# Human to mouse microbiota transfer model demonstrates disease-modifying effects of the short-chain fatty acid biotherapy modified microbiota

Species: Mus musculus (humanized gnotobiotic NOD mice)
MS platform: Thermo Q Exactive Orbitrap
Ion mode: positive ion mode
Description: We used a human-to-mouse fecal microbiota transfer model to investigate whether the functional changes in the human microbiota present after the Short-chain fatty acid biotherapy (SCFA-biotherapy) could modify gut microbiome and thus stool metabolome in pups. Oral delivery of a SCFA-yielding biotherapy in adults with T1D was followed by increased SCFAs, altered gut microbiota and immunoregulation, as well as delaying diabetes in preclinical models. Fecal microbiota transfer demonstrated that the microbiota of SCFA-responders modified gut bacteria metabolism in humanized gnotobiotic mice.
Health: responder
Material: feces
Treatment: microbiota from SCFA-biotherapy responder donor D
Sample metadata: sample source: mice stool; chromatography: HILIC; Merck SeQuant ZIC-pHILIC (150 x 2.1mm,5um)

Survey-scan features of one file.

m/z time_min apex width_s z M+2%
477.358 3.99 9.9e5 9 - -
305.249 4.01 2.2e6 65 - -
530.364 4.01 1.2e6 30 - -
233.133 4.02 3.9e6 20 - -
327.309 4.02 1.5e6 75 - -
361.238 4.02 1.3e6 73 - -
265.253 4.02 1.0e6 13 - -
562.324 4.02 9.6e5 11 - -
412.179 4.04 3.0e6 23 1 -
289.238 4.04 1.8e6 20 - -
696.436 4.04 1.6e6 15 - -
652.413 4.04 1.1e6 38 - -
163.133 4.05 2.8e6 16 - -
282.280 4.05 2.6e6 75 - -
487.342 4.05 1.9e6 27 - -
518.327 4.05 1.8e6 15 - -
438.298 4.05 1.6e6 39 - -
546.334 4.05 1.6e6 38 - -
284.295 4.05 1.6e6 65 - -
526.367 4.05 1.5e6 16 - -
571.383 4.05 1.4e6 25 - -
547.313 4.05 1.2e6 31 - -
617.365 4.05 1.2e6 30 - -
404.287 4.05 1.0e6 12 - -
408.213 4.05 1.0e6 33 - -
482.325 4.07 2.9e6 34 - -
304.285 4.07 1.5e6 42 - -
449.277 4.07 1.3e6 19 - -
740.464 4.07 1.2e6 25 - -
508.370 4.07 1.2e6 63 - -
325.250 4.07 1.2e6 14 - -
348.275 4.08 4.3e6 24 - -
441.308 4.08 3.5e6 26 - -
525.377 4.08 3.4e6 54 - -
668.435 4.08 3.0e6 27 1 -
234.149 4.08 2.5e6 23 - -
264.181 4.08 2.4e6 23 - -
307.264 4.08 1.9e6 64 - -
532.315 4.08 1.4e6 28 - -
345.184 4.08 1.4e6 44 - -
506.408 4.08 1.2e6 39 - -
608.387 4.08 1.2e6 36 - -
499.289 4.08 1.0e6 7 - -
478.293 4.10 4.1e6 42 1 -
316.321 4.10 3.2e6 61 1 -
585.293 4.10 2.4e6 37 - -
544.342 4.10 2.1e6 42 - -
359.222 4.10 1.9e6 63 - -
412.270 4.10 1.9e6 47 - -
364.199 4.10 1.8e6 23 - -
480.345 4.10 1.7e6 47 - -
584.328 4.10 1.2e6 37 - -
828.516 4.10 1.2e6 33 - -
149.133 4.10 1.1e6 50 - -
415.292 4.11 3.1e6 39 - -
841.482 4.11 2.9e6 33 - -
213.149 4.11 1.8e6 46 - -
445.235 4.11 1.6e6 22 - -
459.264 4.11 1.5e6 24 - -
429.206 4.11 1.2e6 19 - -
333.264 4.13 3.0e6 30 - -
500.346 4.13 1.1e6 15 - -
508.337 4.13 1.1e6 20 - -
563.333 4.13 1.0e6 7 - -
323.259 4.14 2.5e6 46 - -
349.179 4.14 1.3e6 44 - -
195.102 4.14 1.1e6 7 - -
512.343 4.16 1.2e6 33 - -
422.313 4.17 3.8e6 31 - -
370.260 4.17 1.0e6 55 - -
498.348 4.19 2.2e6 39 - -
195.139 4.19 1.4e6 63 - -
256.264 4.19 1.2e6 70 - -
375.216 4.19 1.1e6 14 - -
489.358 4.19 1.1e6 36 - -
364.223 4.20 2.2e6 32 - -
313.155 4.20 1.8e6 42 - -
424.282 4.20 1.8e6 28 - -
842.486 4.20 1.5e6 39 - -
452.276 4.20 1.2e6 30 - -
408.312 4.20 1.1e6 26 - -
785.401 4.22 3.8e6 35 - -
642.420 4.22 2.8e6 24 - -
427.292 4.22 2.7e6 31 - -
636.401 4.22 1.2e6 6 - -
395.243 4.22 1.1e6 19 - -
415.358 4.22 1.1e6 20 - -
226.181 4.22 1.0e6 30 - -
476.274 4.22 9.7e5 29 - -
486.331 4.23 1.4e6 28 - -
335.222 4.23 1.3e6 56 - -
399.328 4.23 1.3e6 80 - -
713.457 4.23 1.2e6 32 - -
339.253 4.25 2.5e6 68 - -
325.274 4.25 2.0e6 68 - -
411.328 4.25 1.6e6 43 - -
355.248 4.25 1.5e6 63 - -
432.284 4.25 1.4e6 35 - -
347.262 4.25 1.2e6 43 - -
473.399 4.25 1.1e6 18 - -
119.086 4.25 1.1e6 79 - -
494.323 4.26 2.7e6 42 - -
374.230 4.26 1.8e6 27 - -
476.307 4.26 1.8e6 31 - -
244.191 4.26 1.4e6 33 - -
653.366 4.26 1.3e6 28 - -
416.297 4.26 1.1e6 32 - -
410.327 4.28 2.9e6 31 - -
429.206 4.28 1.2e6 23 - -
370.235 4.28 1.0e6 11 - -
368.245 4.28 9.9e5 6 - -
149.118 4.28 9.7e5 10 - -
408.249 4.29 1.6e6 36 - -
624.450 4.29 1.4e6 20 - -
456.299 4.29 1.2e6 37 - -
316.155 4.29 1.1e6 23 - -
634.360 4.29 1.1e6 12 - -
442.377 4.31 3.2e6 61 1 -
341.269 4.31 2.3e6 48 - -
458.372 4.31 2.1e6 42 - -
445.300 4.31 1.9e6 42 1 -
504.370 4.31 1.9e6 43 - -
505.268 4.31 1.2e6 23 - -
441.203 4.32 1.6e6 23 - -
335.163 4.32 1.5e6 26 - -
696.432 4.32 1.4e6 21 - -
210.113 4.32 1.3e6 33 - -
428.362 4.32 1.0e6 6 - -
498.287 4.34 3.1e6 61 - -
321.243 4.34 2.0e6 77 - -
680.519 4.34 1.7e6 41 - -
368.280 4.34 1.3e6 42 - -
343.285 4.34 1.3e6 53 - -
577.336 4.34 1.2e6 34 - -
410.255 4.34 1.1e6 18 - -
480.278 4.35 2.4e6 31 - -
786.404 4.35 1.8e6 39 - -
358.296 4.35 1.6e6 31 - -
589.303 4.35 1.4e6 35 - -
955.569 4.35 1.3e6 30 - -
281.176 4.35 9.8e5 37 - -
628.404 4.37 2.3e6 24 - -
555.311 4.37 1.6e6 33 - -
423.330 4.37 1.4e6 17 - -
503.336 4.37 1.3e6 25 - -
357.264 4.38 1.5e6 53 - -
538.282 4.38 1.2e6 25 - -
373.259 4.38 1.1e6 14 - -
514.289 4.38 1.1e6 5 - -
305.187 4.40 2.6e6 35 1 -
410.291 4.40 2.6e6 30 - -
377.231 4.40 2.1e6 57 - -
359.279 4.40 1.8e6 20 - -
597.359 4.40 1.7e6 25 - -
557.367 4.40 1.7e6 35 - -
554.299 4.40 1.4e6 28 - -
416.248 4.40 1.4e6 31 - -
443.287 4.40 1.2e6 28 - -
357.206 4.40 1.1e6 29 - -
181.123 4.40 1.0e6 39 - -
344.280 4.41 2.6e6 27 - -
658.411 4.41 1.0e6 8 - -
431.287 4.43 2.2e6 25 - -
555.351 4.43 1.3e6 37 - -
303.171 4.44 4.5e6 32 1 -
439.358 4.44 2.3e6 45 - -
472.315 4.44 1.9e6 31 - -
386.251 4.44 1.4e6 49 - -
518.349 4.44 1.3e6 38 - -
333.207 4.44 1.2e6 58 - -
537.323 4.44 1.2e6 19 - -
217.108 4.44 1.1e6 30 - -
390.286 4.44 1.1e6 18 - -
294.215 4.44 1.0e6 13 - -
401.276 4.46 2.9e6 31 - -
471.347 4.46 2.4e6 37 1 -
398.181 4.46 1.0e6 10 - -
400.180 4.47 1.4e6 46 - -
325.250 4.47 1.0e6 11 - -
346.259 4.49 4.3e6 39 - -
553.295 4.49 3.8e6 26 - -
535.331 4.49 3.5e6 25 - -
238.108 4.49 1.6e6 9 - -
956.572 4.49 1.0e6 9 - -
267.160 4.49 1.0e6 44 - -
289.294 4.50 1.8e6 46 - -
361.295 4.50 1.8e6 29 - -
491.374 4.50 1.6e6 17 - -
430.280 4.50 1.3e6 28 - -
514.288 4.50 1.0e6 32 - -
321.148 4.52 3.3e6 13 - -
362.211 4.52 2.9e6 35 - -
353.233 4.52 1.4e6 34 - -
356.189 4.52 1.4e6 17 - -
407.204 4.52 1.0e6 26 - -
531.313 4.53 2.4e6 50 - -
473.363 4.53 2.1e6 29 - -
412.243 4.53 1.7e6 39 1 -
375.275 4.53 1.5e6 42 - -
797.468 4.53 1.4e6 23 - -
